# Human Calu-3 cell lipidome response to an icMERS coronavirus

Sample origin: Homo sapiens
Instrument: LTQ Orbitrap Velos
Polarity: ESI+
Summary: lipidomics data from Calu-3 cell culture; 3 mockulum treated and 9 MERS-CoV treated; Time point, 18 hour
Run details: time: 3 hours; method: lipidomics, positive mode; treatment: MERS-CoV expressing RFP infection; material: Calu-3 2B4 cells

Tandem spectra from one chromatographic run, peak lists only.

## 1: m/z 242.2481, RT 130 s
peaks = [
    (107.932,125),
    (121.053,94),
    (184.863,132),
    (197.995,270),
    (200.840,161),
    (206.187,98),
    (207.251,254),
    (208.097,100),
    (224.133,1000),
    (225.193,680)
]

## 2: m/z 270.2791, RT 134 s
peaks = [
    (142.133,88),
    (172.034,184),
    (184.914,382),
    (198.047,168),
    (207.088,106),
    (213.209,81),
    (228.987,95),
    (235.165,243),
    (252.194,499),
    (253.196,1000)
]

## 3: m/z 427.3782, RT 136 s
peaks = [
    (128.917,325),
    (185.079,207),
    (269.116,1000),
    (287.136,468),
    (315.176,321),
    (342.899,148),
    (350.858,67),
    (385.089,68),
    (409.145,208),
    (409.934,90)
]

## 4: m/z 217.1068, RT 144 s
peaks = [
    (128.980,185),
    (129.941,65),
    (154.979,980),
    (155.983,65),
    (157.086,263),
    (172.921,960),
    (175.929,1000),
    (189.063,125),
    (199.035,973),
    (200.073,372)
]

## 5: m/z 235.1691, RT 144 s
peaks = [
    (137.125,109),
    (139.059,116),
    (151.181,106),
    (163.051,107),
    (174.925,145),
    (179.213,241),
    (193.088,170),
    (207.177,82),
    (217.078,1000),
    (218.027,71)
]

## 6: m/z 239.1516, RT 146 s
peaks = [
    (133.024,307),
    (151.144,134),
    (155.030,97),
    (175.114,105),
    (179.149,157),
    (193.171,185),
    (197.982,386),
    (203.202,168),
    (221.068,1000),
    (222.100,143)
]

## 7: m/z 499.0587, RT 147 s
peaks = [
    (297.292,321),
    (366.127,416),
    (428.378,342),
    (437.021,347),
    (438.876,940),
    (440.973,516),
    (443.470,312),
    (454.992,452),
    (480.958,1000),
    (481.943,471)
]

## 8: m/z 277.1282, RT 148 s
peaks = [
    (137.026,210),
    (149.016,257),
    (179.068,239),
    (203.184,469),
    (215.965,253),
    (217.056,498),
    (235.757,439),
    (236.902,375),
    (259.149,1000),
    (260.207,358)
]

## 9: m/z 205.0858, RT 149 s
peaks = [
    (109.040,39),
    (121.020,33),
    (145.104,138),
    (146.883,32),
    (149.160,56),
    (161.095,74),
    (163.942,1000),
    (177.229,86),
    (182.076,143),
    (186.859,198)
]

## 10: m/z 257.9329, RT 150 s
peaks = [
    (88.083,100),
    (198.034,196),
    (215.116,243),
    (216.060,235),
    (216.975,474),
    (223.251,173),
    (234.925,235),
    (239.269,161),
    (240.217,1000),
    (241.188,682)
]

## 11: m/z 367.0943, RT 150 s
peaks = [
    (164.955,73),
    (247.105,91),
    (297.311,63),
    (307.292,78),
    (309.009,1000),
    (321.246,68),
    (331.360,81),
    (340.215,387),
    (340.916,80),
    (349.164,627)
]

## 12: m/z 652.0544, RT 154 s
peaks = [
    (369.156,85),
    (449.009,1000),
    (532.195,79),
    (540.102,133),
    (551.064,93),
    (608.908,111),
    (611.007,89),
    (616.602,137),
    (634.229,224),
    (635.493,198)
]

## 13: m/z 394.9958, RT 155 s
peaks = [
    (111.094,128),
    (296.851,196),
    (322.995,402),
    (334.975,544),
    (337.146,172),
    (349.049,1000),
    (350.990,163),
    (359.240,274),
    (377.020,818),
    (377.919,176)
]

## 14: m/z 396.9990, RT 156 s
peaks = [
    (225.170,159),
    (233.183,159),
    (316.922,220),
    (322.709,185),
    (325.036,576),
    (336.238,189),
    (337.025,470),
    (351.053,1000),
    (352.877,191),
    (379.461,535)
]

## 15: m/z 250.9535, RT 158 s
peaks = [
    (94.856,72),
    (107.082,55),
    (123.087,142),
    (137.146,65),
    (173.050,55),
    (175.070,308),
    (193.114,50),
    (205.166,128),
    (215.009,50),
    (233.147,1000)
]

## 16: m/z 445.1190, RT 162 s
peaks = [
    (341.087,34),
    (360.039,31),
    (366.949,33),
    (383.106,35),
    (422.329,40),
    (427.090,103),
    (428.059,174),
    (429.075,1000),
    (436.124,215),
    (437.073,300)
]

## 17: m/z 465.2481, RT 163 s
peaks = [
    (407.138,57),
    (409.134,631),
    (410.185,41),
    (421.428,37),
    (433.131,45),
    (447.428,471),
    (448.522,351),
    (456.174,420),
    (456.788,1000),
    (457.399,505)
]

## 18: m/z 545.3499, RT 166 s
peaks = [
    (275.239,52),
    (373.066,58),
    (450.845,41),
    (489.380,53),
    (510.425,83),
    (527.477,1000),
    (528.416,137),
    (533.392,58),
    (536.314,70),
    (537.042,231)
]

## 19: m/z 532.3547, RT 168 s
peaks = [
    (319.110,42),
    (375.172,1000),
    (376.176,40),
    (431.235,853),
    (432.239,40),
    (487.298,322),
    (488.300,16),
    (532.356,55)
]

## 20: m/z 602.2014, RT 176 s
peaks = [
    (135.990,82),
    (268.023,1000),
    (407.367,54),
    (567.399,230),
    (583.641,63),
    (584.586,235),
    (585.361,439),
    (589.880,42),
    (591.000,63),
    (593.725,58)
]

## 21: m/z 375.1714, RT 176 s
peaks = [
    (263.047,459),
    (319.110,1000),
    (375.173,578)
]

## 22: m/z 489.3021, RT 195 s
peaks = [
    (128.954,40),
    (133.086,41),
    (295.091,73),
    (319.110,85),
    (320.113,213),
    (321.115,207),
    (375.172,125),
    (376.176,573),
    (377.179,1000),
    (433.242,108)
]

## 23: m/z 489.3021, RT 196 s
peaks = [
    (325.075,35),
    (376.143,86),
    (377.165,129),
    (407.190,21),
    (431.334,44),
    (432.247,288),
    (433.235,1000),
    (471.313,52),
    (472.273,43),
    (480.675,31)
]

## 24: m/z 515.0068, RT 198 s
peaks = [
    (104.992,319),
    (186.996,1000),
    (268.999,510)
]

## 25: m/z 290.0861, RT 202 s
peaks = [
    (107.089,9),
    (128.954,72),
    (158.044,23),
    (164.921,39),
    (169.085,15),
    (172.044,8),
    (210.050,19),
    (255.175,10),
    (273.186,51),
    (290.086,1000)
]

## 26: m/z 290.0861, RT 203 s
peaks = [
    (129.000,112),
    (170.108,72),
    (227.137,249),
    (228.157,54),
    (245.208,103),
    (255.160,196),
    (259.186,174),
    (272.219,248),
    (273.151,1000),
    (273.947,51)
]

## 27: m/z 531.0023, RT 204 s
peaks = [
    (132.993,161),
    (239.108,147),
    (473.255,137),
    (486.783,162),
    (498.870,219),
    (500.142,232),
    (501.166,220),
    (513.446,1000),
    (522.453,620),
    (525.545,142)
]

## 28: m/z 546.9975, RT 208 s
peaks = [
    (400.799,237),
    (461.951,355),
    (488.775,253),
    (502.987,185),
    (515.387,256),
    (527.024,189),
    (529.016,1000),
    (529.972,415),
    (538.086,450),
    (539.390,225)
]

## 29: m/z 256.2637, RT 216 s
peaks = [
    (88.028,197),
    (161.844,112),
    (180.994,112),
    (182.013,198),
    (195.244,166),
    (196.070,252),
    (224.033,156),
    (238.168,1000),
    (239.093,340),
    (240.042,124)
]

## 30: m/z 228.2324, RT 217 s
peaks = [
    (83.119,109),
    (169.032,143),
    (172.080,99),
    (175.094,269),
    (182.166,172),
    (192.172,83),
    (193.105,237),
    (208.121,87),
    (210.106,1000),
    (211.136,823)
]

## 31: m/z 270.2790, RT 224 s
peaks = [
    (136.062,589),
    (137.065,191),
    (138.063,53),
    (138.069,62),
    (180.175,22),
    (238.143,15),
    (252.158,6),
    (253.228,17),
    (270.280,1000)
]

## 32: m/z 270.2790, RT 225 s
peaks = [
    (136.003,281),
    (136.996,146),
    (137.946,103),
    (151.100,15),
    (235.295,35),
    (238.235,48),
    (239.261,16),
    (252.203,131),
    (253.203,1000),
    (254.057,20)
]

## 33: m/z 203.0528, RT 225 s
peaks = [
    (102.091,317),
    (105.109,97),
    (141.130,88),
    (142.939,77),
    (150.039,118),
    (171.063,149),
    (175.075,90),
    (203.053,1000)
]

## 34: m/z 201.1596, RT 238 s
peaks = [
    (73.999,1000),
    (102.068,191),
    (138.034,743),
    (156.083,535),
    (159.904,355),
    (168.021,339),
    (171.030,232),
    (173.130,211),
    (183.108,338),
    (184.139,377)
]

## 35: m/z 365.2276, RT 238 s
peaks = [
    (138.922,94),
    (174.149,1000),
    (185.043,153),
    (203.053,256),
    (211.051,83),
    (218.055,77),
    (232.189,109),
    (234.803,86),
    (284.969,94)
]

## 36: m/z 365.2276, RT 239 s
peaks = [
    (151.085,119),
    (174.107,583),
    (232.177,151),
    (245.203,175),
    (303.272,213),
    (307.261,286),
    (321.074,128),
    (330.338,123),
    (347.131,1000),
    (348.328,232)
]

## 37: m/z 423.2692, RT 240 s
peaks = [
    (137.005,180),
    (210.082,207),
    (292.097,381),
    (338.200,248),
    (363.166,522),
    (365.175,524),
    (396.783,250),
    (405.216,1000),
    (406.127,655),
    (414.686,473)
]

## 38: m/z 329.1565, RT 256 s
peaks = [
    (122.944,114),
    (136.932,269),
    (181.032,152),
    (183.059,300),
    (195.032,197),
    (197.024,590),
    (252.981,125),
    (255.080,1000),
    (269.112,152),
    (311.183,99)
]

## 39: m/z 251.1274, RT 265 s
peaks = [
    (123.080,73),
    (147.117,25),
    (149.060,440),
    (191.143,28),
    (193.084,231),
    (205.123,736),
    (233.117,1000),
    (234.150,25),
    (241.988,38),
    (251.126,789)
]

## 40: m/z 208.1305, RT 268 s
peaks = [
    (126.092,17),
    (146.118,7),
    (166.097,6),
    (190.123,236),
    (191.126,53),
    (208.131,1000)
]

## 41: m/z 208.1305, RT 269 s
peaks = [
    (90.062,416),
    (150.105,58),
    (162.175,122),
    (163.092,81),
    (164.091,92),
    (166.021,99),
    (176.017,220),
    (180.186,1000),
    (190.111,947),
    (191.173,304)
]

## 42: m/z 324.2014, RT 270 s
peaks = [
    (193.151,246),
    (251.224,79),
    (260.771,78),
    (265.318,212),
    (267.196,126),
    (288.212,133),
    (289.240,167),
    (292.281,99),
    (306.233,1000),
    (307.188,673)
]

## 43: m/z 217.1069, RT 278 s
peaks = [
    (111.070,101),
    (128.972,122),
    (142.161,179),
    (155.036,979),
    (161.128,96),
    (173.060,890),
    (175.981,121),
    (185.198,111),
    (199.084,1000),
    (200.065,577)
]

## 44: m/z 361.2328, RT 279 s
peaks = [
    (161.135,132),
    (174.197,431),
    (278.993,171),
    (301.039,146),
    (302.150,219),
    (319.084,275),
    (323.001,151),
    (329.280,141),
    (343.264,1000),
    (344.280,448)
]

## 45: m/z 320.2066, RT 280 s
peaks = [
    (125.077,87),
    (185.121,94),
    (227.120,142),
    (235.182,114),
    (245.013,223),
    (264.121,118),
    (279.134,96),
    (285.139,355),
    (302.124,291),
    (303.129,1000)
]

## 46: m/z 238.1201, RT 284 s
peaks = [
    (156.089,1000),
    (161.092,16),
    (174.180,11),
    (180.035,350),
    (196.952,14),
    (203.260,32),
    (210.100,13),
    (220.162,116),
    (221.115,330)
]

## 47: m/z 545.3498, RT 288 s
peaks = [
    (411.399,148),
    (485.177,347),
    (486.037,188),
    (487.161,247),
    (501.355,155),
    (503.289,150),
    (514.082,284),
    (527.604,1000),
    (528.435,370),
    (536.873,336)
]

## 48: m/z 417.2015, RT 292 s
peaks = [
    (297.217,123),
    (311.225,166),
    (329.261,319),
    (341.091,131),
    (357.377,156),
    (359.063,250),
    (360.071,131),
    (367.279,155),
    (399.204,1000),
    (400.238,437)
]

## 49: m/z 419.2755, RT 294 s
peaks = [
    (127.104,170),
    (275.268,506),
    (318.992,166),
    (343.983,207),
    (359.040,308),
    (373.295,179),
    (375.293,183),
    (378.960,156),
    (401.290,1000),
    (402.333,405)
]

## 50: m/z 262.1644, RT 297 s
peaks = [
    (128.903,151),
    (202.197,162),
    (203.146,241),
    (217.940,244),
    (220.134,153),
    (224.953,170),
    (227.143,309),
    (243.280,163),
    (244.241,783),
    (245.151,1000)
]

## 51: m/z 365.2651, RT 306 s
peaks = [
    (99.044,117),
    (115.074,103),
    (149.197,106),
    (169.992,110),
    (174.148,143),
    (267.024,122),
    (277.137,125),
    (319.936,100),
    (320.197,1000),
    (365.267,157)
]

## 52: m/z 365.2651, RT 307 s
peaks = [
    (219.154,119),
    (277.290,137),
    (305.171,228),
    (307.260,288),
    (320.225,1000),
    (321.332,197),
    (333.227,163),
    (347.237,931),
    (348.250,440),
    (365.260,419)
]

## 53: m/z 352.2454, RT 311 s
peaks = [
    (194.157,99),
    (292.244,145),
    (294.323,109),
    (295.159,115),
    (316.230,125),
    (317.386,130),
    (320.333,128),
    (334.247,1000),
    (335.347,674),
    (338.363,96)
]

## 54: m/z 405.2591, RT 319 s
peaks = [
    (304.167,589),
    (322.338,114),
    (347.300,170),
    (348.230,67),
    (359.355,170),
    (360.221,1000),
    (369.178,183),
    (373.391,74),
    (387.254,503),
    (388.238,458)
]

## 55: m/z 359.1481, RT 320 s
peaks = [
    (91.069,269),
    (96.948,112),
    (126.942,317),
    (144.967,240),
    (219.046,123),
    (231.093,103),
    (249.018,439),
    (251.035,1000),
    (267.057,562),
    (341.148,539)
]

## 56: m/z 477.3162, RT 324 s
peaks = [
    (365.249,194),
    (378.212,225),
    (383.384,284),
    (401.374,447),
    (417.022,240),
    (419.313,575),
    (459.273,750),
    (460.410,633),
    (469.006,387),
    (477.313,1000)
]

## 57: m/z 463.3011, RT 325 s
peaks = [
    (171.134,168),
    (369.364,217),
    (387.379,212),
    (405.281,578),
    (417.494,206),
    (423.890,167),
    (431.420,216),
    (445.294,1000),
    (446.214,791),
    (454.309,158)
]

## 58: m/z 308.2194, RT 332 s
peaks = [
    (170.152,58),
    (210.171,52),
    (224.123,29),
    (249.119,26),
    (250.054,41),
    (262.224,40),
    (272.197,48),
    (273.191,134),
    (290.155,745),
    (291.164,1000)
]

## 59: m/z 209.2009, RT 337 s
peaks = [
    (108.981,113),
    (123.085,322),
    (133.054,94),
    (135.065,119),
    (148.995,344),
    (151.081,157),
    (163.137,149),
    (167.099,80),
    (173.107,84),
    (191.043,1000)
]

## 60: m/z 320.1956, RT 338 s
peaks = [
    (99.078,135),
    (237.103,133),
    (246.153,108),
    (263.113,272),
    (264.011,457),
    (273.300,137),
    (285.135,95),
    (301.313,274),
    (302.167,1000),
    (303.189,674)
]

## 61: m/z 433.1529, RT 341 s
peaks = [
    (215.110,118),
    (223.069,149),
    (244.984,124),
    (279.153,324),
    (321.016,476),
    (323.023,101),
    (334.379,233),
    (377.137,1000),
    (415.376,169),
    (416.259,150)
]

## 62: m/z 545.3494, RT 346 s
peaks = [
    (237.100,310),
    (295.305,262),
    (469.192,316),
    (485.330,464),
    (486.071,261),
    (487.686,612),
    (509.326,465),
    (513.476,244),
    (527.242,1000),
    (528.149,619)
]

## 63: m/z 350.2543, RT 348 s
peaks = [
    (220.134,321),
    (222.170,102),
    (224.152,281),
    (266.057,122),
    (290.102,97),
    (292.170,1000),
    (305.218,130),
    (318.271,142),
    (332.337,925),
    (333.337,171)
]

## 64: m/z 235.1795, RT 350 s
peaks = [
    (113.033,75),
    (161.136,83),
    (175.118,68),
    (177.055,88),
    (189.178,110),
    (193.041,130),
    (199.108,37),
    (207.202,54),
    (217.093,1000),
    (218.111,83)
]

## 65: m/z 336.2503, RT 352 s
peaks = [
    (252.182,233),
    (259.235,154),
    (273.157,132),
    (276.147,232),
    (277.091,140),
    (278.186,138),
    (304.203,154),
    (308.111,198),
    (318.334,1000),
    (319.318,453)
]

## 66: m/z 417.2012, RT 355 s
peaks = [
    (295.922,175),
    (332.273,152),
    (333.094,149),
    (357.089,269),
    (358.717,245),
    (385.309,245),
    (399.214,1000),
    (400.305,376),
    (408.091,290),
    (409.184,224)
]

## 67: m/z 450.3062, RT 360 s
peaks = [
    (349.018,53),
    (387.286,96),
    (389.800,59),
    (391.362,115),
    (392.290,1000),
    (393.303,81),
    (394.215,168),
    (432.346,196),
    (433.160,169),
    (442.154,79)
]

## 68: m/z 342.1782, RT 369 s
peaks = [
    (91.054,173),
    (92.057,90),
    (105.083,25),
    (125.949,28),
    (151.924,23),
    (223.965,25),
    (244.922,28),
    (342.179,1000)
]

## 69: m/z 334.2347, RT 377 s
peaks = [
    (222.120,54),
    (224.124,54),
    (250.154,122),
    (274.179,31),
    (276.254,37),
    (277.124,39),
    (291.225,38),
    (306.178,33),
    (316.185,1000),
    (317.219,177)
]

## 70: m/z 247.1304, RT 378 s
peaks = [
    (135.040,134),
    (149.020,415),
    (163.063,208),
    (173.155,221),
    (189.058,199),
    (201.120,224),
    (205.166,252),
    (219.155,810),
    (229.098,1000),
    (230.115,164)
]

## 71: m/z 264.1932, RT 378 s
peaks = [
    (149.060,18),
    (150.063,15),
    (165.069,5),
    (183.081,15),
    (190.096,7),
    (222.977,39),
    (232.133,17),
    (246.185,12),
    (247.169,18),
    (264.194,1000)
]

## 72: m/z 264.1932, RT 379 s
peaks = [
    (149.065,181),
    (150.068,116),
    (190.042,162),
    (207.042,74),
    (218.110,73),
    (222.260,101),
    (232.061,224),
    (236.228,127),
    (246.173,626),
    (247.160,1000)
]

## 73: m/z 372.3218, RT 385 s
peaks = [
    (255.139,49),
    (288.085,1000),
    (289.227,172),
    (297.871,64),
    (314.256,75),
    (327.169,112),
    (334.238,63),
    (336.319,56),
    (354.180,421),
    (355.187,366)
]

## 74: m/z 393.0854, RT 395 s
peaks = [
    (141.070,33),
    (151.016,55),
    (163.016,112),
    (175.016,58),
    (227.047,31),
    (239.047,61),
    (260.993,18),
    (293.206,45),
    (337.024,1000),
    (393.087,457)
]

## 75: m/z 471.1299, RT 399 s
peaks = [
    (195.072,330),
    (394.049,287),
    (397.257,400),
    (411.359,559),
    (413.147,667),
    (425.255,393),
    (435.251,249),
    (452.366,295),
    (453.387,1000),
    (454.322,300)
]

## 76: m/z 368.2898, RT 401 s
peaks = [
    (179.129,148),
    (180.099,217),
    (194.115,1000),
    (224.126,369),
    (228.761,126),
    (245.084,116),
    (254.136,306),
    (260.891,135),
    (332.219,385),
    (350.230,322)
]

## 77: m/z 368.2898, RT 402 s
peaks = [
    (180.062,241),
    (194.107,778),
    (224.061,596),
    (254.074,303),
    (308.086,330),
    (309.150,232),
    (310.138,771),
    (332.295,670),
    (350.226,1000),
    (351.262,975)
]

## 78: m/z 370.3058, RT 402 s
peaks = [
    (116.968,120),
    (132.102,125),
    (170.821,75),
    (195.036,1000),
    (286.096,247),
    (310.997,118),
    (332.218,87),
    (334.236,814),
    (340.004,176),
    (352.141,72)
]

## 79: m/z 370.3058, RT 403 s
peaks = [
    (140.082,99),
    (195.103,122),
    (294.281,100),
    (295.240,119),
    (310.204,189),
    (329.172,605),
    (334.278,678),
    (335.221,176),
    (352.241,1000),
    (353.265,560)
]

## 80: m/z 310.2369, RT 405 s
peaks = [
    (170.117,17),
    (229.197,14),
    (247.206,35),
    (250.178,32),
    (257.190,28),
    (275.201,230),
    (292.228,78),
    (293.212,344),
    (293.285,13),
    (310.236,1000)
]

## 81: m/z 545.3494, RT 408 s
peaks = [
    (353.297,211),
    (443.319,229),
    (457.029,215),
    (468.981,243),
    (471.480,221),
    (486.891,437),
    (517.449,379),
    (527.236,1000),
    (528.486,451),
    (540.832,296)
]

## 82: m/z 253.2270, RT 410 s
peaks = [
    (177.164,79),
    (193.121,112),
    (195.016,174),
    (197.138,65),
    (207.254,85),
    (211.146,119),
    (217.206,297),
    (225.220,182),
    (235.170,1000),
    (236.168,147)
]

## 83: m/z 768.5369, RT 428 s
peaks = [
    (367.111,159),
    (393.340,163),
    (465.358,565),
    (485.334,261),
    (670.606,1000),
    (680.557,183),
    (710.813,164),
    (725.044,250),
    (750.247,301),
    (751.420,493)
]

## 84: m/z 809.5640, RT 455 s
peaks = [
    (434.054,1000),
    (625.713,109),
    (722.566,103),
    (723.654,308),
    (725.276,98),
    (750.619,95),
    (764.736,83),
    (778.996,137),
    (781.071,113),
    (792.319,132)
]

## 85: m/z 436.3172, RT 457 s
peaks = [
    (195.038,120),
    (322.956,77),
    (376.290,251),
    (377.177,1000),
    (378.177,211),
    (379.216,67),
    (390.246,91),
    (400.437,93),
    (418.252,351),
    (419.291,454)
]

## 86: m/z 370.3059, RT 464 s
peaks = [
    (286.152,59),
    (296.291,71),
    (297.248,64),
    (310.279,109),
    (316.207,77),
    (329.057,201),
    (334.247,1000),
    (338.315,67),
    (352.299,390),
    (353.226,313)
]

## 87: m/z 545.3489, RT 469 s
peaks = [
    (170.042,490),
    (376.212,1000),
    (429.193,120),
    (460.461,105),
    (463.062,206),
    (469.428,129),
    (485.426,384),
    (527.270,568),
    (528.298,281),
    (545.350,484)
]

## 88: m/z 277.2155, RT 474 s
peaks = [
    (95.049,76),
    (109.101,73),
    (121.101,81),
    (135.117,72),
    (149.060,118),
    (149.133,76),
    (165.128,215),
    (179.143,83),
    (259.206,106),
    (277.214,1000)
]

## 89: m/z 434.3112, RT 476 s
peaks = [
    (148.189,45),
    (173.194,43),
    (199.118,39),
    (228.884,40),
    (279.811,44),
    (332.250,43),
    (351.934,50),
    (376.099,39),
    (376.260,1000),
    (434.314,397)
]

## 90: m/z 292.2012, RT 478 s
peaks = [
    (162.937,63),
    (170.159,66),
    (180.174,67),
    (184.167,99),
    (209.121,243),
    (210.092,106),
    (239.145,91),
    (257.193,312),
    (274.223,419),
    (275.202,1000)
]

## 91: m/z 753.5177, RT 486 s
peaks = [
    (163.878,48),
    (290.360,53),
    (376.260,616),
    (377.263,1000),
    (378.266,574),
    (441.358,50),
    (499.699,47),
    (610.905,44),
    (645.118,46),
    (750.579,52)
]

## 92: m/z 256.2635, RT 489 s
peaks = [
    (182.131,25),
    (187.132,27),
    (195.113,49),
    (196.153,57),
    (203.152,67),
    (214.085,43),
    (215.074,26),
    (221.203,172),
    (238.134,235),
    (239.163,1000)
]

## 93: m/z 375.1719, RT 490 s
peaks = [
    (209.193,342),
    (210.125,59),
    (257.094,81),
    (293.244,1000),
    (293.922,88),
    (302.226,446),
    (358.237,642)
]

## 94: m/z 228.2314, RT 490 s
peaks = [
    (102.091,9),
    (201.102,11),
    (219.113,8),
    (228.232,1000)
]

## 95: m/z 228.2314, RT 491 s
peaks = [
    (88.105,79),
    (128.150,140),
    (151.071,72),
    (168.058,82),
    (170.072,133),
    (186.113,113),
    (193.109,455),
    (200.233,70),
    (210.099,1000),
    (211.110,883)
]

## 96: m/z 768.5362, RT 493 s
peaks = [
    (376.342,849),
    (393.311,1000),
    (465.421,151),
    (541.194,167),
    (670.575,814),
    (683.458,162),
    (723.442,200),
    (724.436,185),
    (751.008,414),
    (751.712,399)
]

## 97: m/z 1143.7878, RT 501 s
peaks = [
    (676.250,965),
    (850.661,679),
    (1028.286,749),
    (1038.652,628),
    (1050.849,793),
    (1058.774,759),
    (1063.616,636),
    (1067.689,658),
    (1101.530,577),
    (1125.583,1000)
]

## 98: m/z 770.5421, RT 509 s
peaks = [
    (465.291,321),
    (484.955,455),
    (487.279,370),
    (531.341,460),
    (567.309,386),
    (670.140,524),
    (685.161,377),
    (726.370,561),
    (752.863,1000),
    (753.694,394)
]

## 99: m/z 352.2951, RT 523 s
peaks = [
    (180.096,391),
    (180.960,149),
    (194.022,282),
    (252.187,155),
    (292.271,191),
    (294.273,206),
    (306.692,191),
    (320.284,207),
    (334.251,1000),
    (335.310,370)
]

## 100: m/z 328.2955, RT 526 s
peaks = [
    (98.984,338),
    (105.034,417),
    (150.879,162),
    (179.104,1000),
    (180.109,756),
    (195.037,246),
    (226.888,287),
    (240.165,322),
    (256.200,150),
    (274.209,162)
]
